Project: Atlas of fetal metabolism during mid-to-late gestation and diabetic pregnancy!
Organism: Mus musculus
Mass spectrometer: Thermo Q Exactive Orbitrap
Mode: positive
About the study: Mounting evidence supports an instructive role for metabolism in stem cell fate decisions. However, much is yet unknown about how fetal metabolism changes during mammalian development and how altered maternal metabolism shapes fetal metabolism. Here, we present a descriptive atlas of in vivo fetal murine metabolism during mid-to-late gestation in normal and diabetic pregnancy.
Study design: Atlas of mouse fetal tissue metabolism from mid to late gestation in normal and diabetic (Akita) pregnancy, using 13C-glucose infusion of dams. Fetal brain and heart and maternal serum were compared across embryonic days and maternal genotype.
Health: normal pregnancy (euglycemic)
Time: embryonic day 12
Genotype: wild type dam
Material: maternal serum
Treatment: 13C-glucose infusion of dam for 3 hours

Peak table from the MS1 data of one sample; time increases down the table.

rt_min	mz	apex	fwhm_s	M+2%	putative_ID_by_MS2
9.69	585.188	5.6e6	15	7	C20H33N4O16+
9.69	102.054	2.8e6	21	-
9.69	146.043	4.5e5	21	-
9.75	293.230	9.5e6	21	-
9.75	293.042	8.4e6	27	-
9.75	293.118	5.3e6	27	-
9.75	293.030	2.8e6	15	-
9.75	293.166	2.3e6	21	-
9.75	73.273	2.1e6	18	-
9.75	293.144	1.8e6	15	-
9.75	132.065	1.8e6	18	-	C5H10NO3+
9.75	293.133	1.3e6	30	-
9.75	247.091	8.4e5	21	-
9.75	722.067	8.2e5	24	-
9.75	88.039	6.6e5	21	-
9.75	877.275	4.5e5	18	-
9.79	471.005	1.0e6	36	19
9.79	623.132	7.1e5	24	-
9.89	292.968	3.8e6	18	-
9.89	292.958	1.3e6	12	-
10.04	203.150	2.4e6	19	-
10.09	315.078	1.5e7	26	2	EDTA, C10H16N2O8 [M+Na]+
10.09	331.052	7.4e5	23	7
10.26	100.112	4.1e5	29	-	C6H14N+
10.32	367.133	6.2e5	14	-
10.43	248.021	8.1e5	17	-
10.43	309.092	6.2e5	17	-	C10H17N2O9+
10.43	133.027	4.7e5	17	-
10.71	315.078	1.3e6	27	-	EDTA, C10H16N2O8 [M+Na]+
10.71	189.159	7.6e5	17	-	C9H21N2O2+
10.76	215.015	2.6e6	17	-
10.76	210.060	1.1e6	17	-
10.76	216.019	8.1e5	17	-
10.76	217.022	5.3e5	17	-
10.87	191.138	9.1e5	17	1
10.98	133.097	3.8e6	17	3
10.98	116.071	9.4e5	17	2	C5H9NO2 [M+H]+
11.39	161.128	4.4e6	21	-	N-Methyllysine, C7H16N2O2 [M+H]+
11.57	177.102	1.3e6	43	-
11.57	160.075	1.1e6	46	-
11.98	137.071	4.4e5	21	-
12.04	147.064	4.8e5	13	-
12.04	191.076	4.2e5	34	-
12.10	293.217	2.7e6	17	1
12.10	169.094	2.6e6	23	-
12.10	147.092	6.3e5	13	-
12.10	315.199	6.1e5	17	-
12.15	147.112	5.8e7	23	-
12.15	130.086	3.7e6	17	1
12.15	358.199	1.6e6	20	4
12.15	148.109	4.5e5	20	-
12.60	175.118	4.3e7	20	1
12.60	197.100	9.2e5	24	2	Arginine, C6H14N4O2 [M+Na]+
12.60	118.086	4.8e5	23	-
12.65	176.116	5.7e5	24	-
13.05	189.134	4.6e6	21	-	Homoarginine, C7H16N4O2 [M+H]+
13.40	315.078	4.7e5	120	-	C10H16N2NaO8+
14.99	171.112	4.9e5	105	-	C8H15N2O2+
16.39	118.086	4.8e5	224	-	C5H12NO2+
16.56	128.937	6.4e5	13	-
16.56	128.993	4.6e5	26	-
16.56	128.913	4.6e5	22	-
16.62	128.948	4.1e5	16	-
16.67	128.953	7.4e7	22	1
16.67	168.945	4.0e7	19	1
16.67	234.917	2.1e7	19	1
16.67	296.917	1.5e7	19	2
16.67	274.909	1.1e7	19	2
16.67	318.899	1.1e7	19	2
16.67	380.899	7.7e6	19	2
16.67	526.881	6.0e6	19	3
16.67	274.935	5.8e6	19	2
16.67	358.917	5.2e6	19	2
16.67	212.935	5.0e6	19	1
16.67	340.880	4.5e6	19	2
16.67	402.881	3.9e6	19	3
16.67	464.881	3.5e6	19	3
16.67	548.863	3.3e6	19	4
16.67	252.927	3.1e6	19	1
16.67	106.972	3.0e6	26	-
16.67	632.845	2.6e6	19	5
16.67	486.863	2.6e6	19	4
16.67	610.863	2.3e6	19	5
16.67	716.827	2.0e6	19	4
16.67	424.863	2.0e6	19	3
16.67	380.873	2.0e6	19	-
16.67	442.899	2.0e6	19	4
16.67	694.845	1.7e6	19	6
16.67	570.845	1.6e6	19	4
16.67	446.844	1.3e6	19	-
16.67	800.809	1.3e6	19	5
16.67	654.827	1.1e6	19	4
16.67	778.827	9.8e5	19	-
16.67	884.791	8.7e5	19	-
16.67	208.938	7.7e5	19	-
16.67	508.845	7.0e5	19	-
16.67	592.826	6.7e5	19	-
16.67	738.808	6.5e5	19	-
16.67	590.854	5.6e5	16	-
16.67	676.809	5.4e5	19	-
16.67	621.854	5.3e5	16	-
16.67	663.845	5.1e5	16	-
16.67	118.086	4.9e5	353	-	C5H12NO2+
16.67	674.836	4.8e5	16	-
16.67	486.837	4.5e5	19	-
16.67	579.863	4.2e5	16	-
16.67	705.836	4.2e5	16	-
16.67	968.773	4.1e5	19	-
16.67	530.827	4.1e5	19	-
16.72	128.937	8.3e5	22	-
16.72	128.992	7.9e5	19	-
16.72	128.969	7.4e5	26	-
16.72	78.956	5.7e5	9	-
16.72	128.957	4.7e5	26	-
16.77	564.837	9.3e5	16	-
16.77	502.836	7.1e5	16	-
16.77	648.819	7.0e5	13	-
16.77	626.837	6.1e5	16	-
16.77	732.801	5.7e5	13	-
16.77	710.819	5.5e5	13	-
16.77	440.837	4.7e5	16	-
16.77	586.818	4.4e5	13	-
16.82	250.891	6.8e6	12	7
16.82	312.891	4.1e6	16	6
16.82	290.883	3.2e6	16	-
16.82	334.872	2.9e6	16	6
16.82	228.909	2.2e6	16	-
16.82	396.873	2.0e6	16	6
16.82	542.855	1.9e6	16	-
16.82	290.909	1.3e6	16	-
16.82	356.854	1.2e6	16	-
16.82	374.891	1.2e6	16	-
16.82	480.855	9.5e5	16	-
16.82	268.901	9.4e5	12	-
16.82	418.855	9.1e5	16	-
16.82	458.873	6.9e5	16	-
16.82	396.847	6.7e5	16	-
16.82	664.792	4.4e5	12	-
16.88	144.927	3.3e7	19	8
16.88	184.919	1.1e7	16	7
16.88	306.857	1.6e6	12	-
16.88	350.846	1.5e6	12	-
16.88	412.847	1.2e6	12	-
16.88	558.829	1.2e6	12	-
16.88	372.828	6.3e5	12	-
16.88	580.811	6.0e5	12	-
16.88	474.847	5.3e5	12	-
16.88	496.829	5.1e5	12	-
16.88	596.784	4.9e5	9	-
16.93	200.893	8.3e6	16	14
16.93	266.864	4.3e6	15	-
16.93	78.956	4.2e6	22	-
16.93	94.930	3.8e6	9	-
16.93	328.864	2.4e6	15	-
16.93	244.883	1.8e6	16	-
16.93	306.883	1.3e6	16	-
16.93	122.945	1.2e6	19	-
16.93	322.831	1.1e6	12	-
16.93	428.820	1.1e6	12	-
16.93	366.820	1.0e6	12	-
16.93	574.802	9.3e5	12	-
16.93	390.865	6.6e5	15	-
16.93	268.863	5.6e5	15	-
16.93	490.820	5.1e5	12	-
16.93	512.802	4.5e5	12	-
16.93	612.758	4.4e5	9	-
16.93	388.802	4.2e5	12	-
16.98	160.901	3.0e7	22	15
16.98	282.838	3.5e6	16	20
16.98	344.838	2.1e6	12	21
16.98	444.794	1.1e6	16	-
16.98	382.794	8.4e5	16	-
16.98	590.776	8.1e5	12	-
16.98	406.839	6.6e5	16	-
16.98	506.795	6.1e5	16	-
16.98	338.804	6.0e5	19	-
17.03	176.875	3.9e7	13	23
17.03	216.867	5.5e6	19	23
17.03	260.857	3.9e6	19	21
17.03	298.812	3.9e6	16	28
17.03	360.812	2.6e6	16	28
17.03	322.857	2.1e6	19	20
17.03	422.812	1.1e6	16	28
17.03	606.750	9.2e5	16	-
17.03	398.768	7.7e5	16	-
17.03	644.706	4.9e5	16	-
17.03	79.990	4.8e5	22	-
17.09	138.919	3.1e6	23	16
17.09	96.928	1.9e6	23	-
17.09	460.768	1.3e6	16	38
17.09	622.724	1.2e6	16	42
17.09	522.768	9.7e5	16	37
17.09	660.680	5.5e5	13	52
17.09	354.778	5.2e5	19	-
17.09	560.724	4.8e5	16	-
17.14	94.930	1.2e7	23	-
17.14	276.830	5.5e6	19	29
17.14	338.830	3.2e6	19	28
17.14	376.786	3.0e6	16	35
17.14	232.841	2.9e6	19	-
17.14	314.786	2.5e6	19	35
17.14	438.786	1.7e6	16	35
17.14	476.742	1.3e6	16	43
17.14	238.875	1.1e6	19	-
17.14	638.698	1.0e6	16	56
17.14	538.742	9.9e5	16	45
17.14	234.839	8.0e5	19	-
17.14	414.742	6.5e5	16	-
17.14	180.871	6.1e5	23	-
17.25	250.050	9.6e5	47	8	C7H17KNO4S+
22.85	234.076	6.0e5	86	-
22.91	276.195	8.3e5	20	2	C17H26NO2+
23.13	202.179	5.6e5	38	-	4-Hydroxy-1-(2-hydroxyethyl)-2,2,6,6-tetramethylpiperidine, C11H23NO2 [M+H]+
25.86	171.112	9.5e5	194	-	C8H15N2O2+
